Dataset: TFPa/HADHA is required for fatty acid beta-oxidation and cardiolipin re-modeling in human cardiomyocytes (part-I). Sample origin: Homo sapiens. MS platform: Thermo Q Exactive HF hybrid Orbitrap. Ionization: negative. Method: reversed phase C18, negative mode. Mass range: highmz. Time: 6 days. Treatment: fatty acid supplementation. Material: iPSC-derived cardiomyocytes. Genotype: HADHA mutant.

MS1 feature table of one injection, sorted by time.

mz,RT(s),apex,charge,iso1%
1450.1523,511,4.0e5,1,65
1549.9523,511,2.9e5,-,-
1534.9501,511,2.8e5,-,-
1494.9421,511,2.7e5,-,-
1541.9514,511,2.4e5,-,-
1451.2598,511,2.1e5,-,-
1488.9298,511,2.1e5,-,-
1629.9448,511,1.9e5,1,90
1530.9260,512,4.2e5,-,-
1493.9404,512,2.8e5,-,-
1535.9649,512,2.5e5,-,-
1555.9553,512,5.8e5,-,-
1635.9659,512,2.3e5,-,-
1621.9584,512,1.8e5,-,-
1529.9232,513,4.1e5,-,-
1622.9558,513,1.5e5,-,-
1531.9163,513,3.3e5,1,51
1636.9664,513,1.8e5,-,-
1575.9613,513,1.4e5,-,-
1556.9416,514,5.1e5,1,78
1411.9656,514,1.7e5,1,73
1475.9959,515,1.5e7,1,92
1497.9772,515,4.1e6,1,94
1583.9586,515,2.3e5,-,-
1558.9384,515,2.1e5,1,47
1573.9700,515,1.9e5,1,91
1662.9961,515,1.3e5,1,58
1579.9824,515,4.7e5,1,96
1519.9581,515,1.8e5,1,83
1565.9633,515,1.6e5,1,93
1581.9797,516,2.6e5,-,-
1582.9590,517,2.8e5,-,-
1437.9811,517,5.0e5,1,91
1460.9665,517,1.4e5,-,-
1459.9655,518,1.7e5,-,-
1463.9988,520,2.1e5,1,84
1373.9491,520,1.5e5,1,84
1527.0079,520,1.5e5,-,-
1502.0124,522,2.7e6,1,92
1523.9943,522,8.8e5,1,95
1399.9649,523,8.7e5,-,-
1401.9718,523,3.6e5,1,33
1422.9519,523,2.6e5,-,-
1447.9628,525,1.4e6,1,91
1400.9684,525,8.0e5,-,-
1421.9478,525,3.0e5,-,-
1529.9522,525,1.3e5,1,95
1505.9216,525,1.3e5,1,90
1425.9814,526,5.1e6,1,91
1529.0273,528,2.8e5,-,-
1495.9604,528,2.6e5,1,101
1489.9430,528,1.7e5,1,86
1451.9962,529,4.0e7,1,89
1473.9772,529,9.3e6,1,88
1555.9815,529,9.5e5,1,90
1558.9594,529,5.3e5,-,-
1531.9356,529,4.6e5,1,97
1549.9629,529,4.3e5,1,85
1541.9641,529,3.6e5,1,97
1452.2106,529,2.8e5,1,75
1528.0269,529,2.8e5,-,-
1536.9698,529,2.7e5,-,-
1451.7818,529,2.6e5,1,83
1637.9891,529,2.3e5,1,96
1560.9600,529,2.1e5,-,-
1623.9675,529,1.9e5,1,91
1631.9696,529,1.5e5,1,95
1613.9350,529,1.4e5,-,-
1537.9758,530,2.2e5,-,-
1478.0110,531,6.5e6,1,90
1559.9590,531,3.8e5,-,-
1499.9929,532,1.9e6,1,90
1581.9990,532,2.1e5,1,93
1584.9743,533,1.6e5,-,-
1583.9980,533,1.5e5,-,-
1460.0029,534,1.4e5,-,-
1461.0066,535,1.3e5,-,-
1439.9985,537,1.4e5,1,88
1504.0301,539,7.8e5,-,-
1506.0374,539,3.6e5,1,36
1526.0121,539,2.8e5,1,93
1505.0336,540,7.3e5,-,-
1401.9816,545,6.4e5,1,85
1423.9642,545,2.3e5,1,81
1375.9667,545,1.3e5,1,84
1427.9982,546,2.4e6,1,89
1449.9794,546,8.5e5,1,88
1454.0132,548,5.0e6,1,89
1475.9942,548,1.7e6,1,89
1533.9545,548,2.1e5,1,104
1557.9996,548,1.9e5,1,96
1561.9739,548,1.3e5,1,51
1560.9735,549,1.6e5,-,-
1502.0105,550,4.4e5,1,90
1480.0285,551,1.3e6,1,87
1506.0449,555,1.4e5,1,97
1403.9989,563,8.8e5,1,87
1425.9814,563,3.2e5,1,86
1377.9833,563,1.5e5,1,84
1451.9968,565,2.1e5,-,-
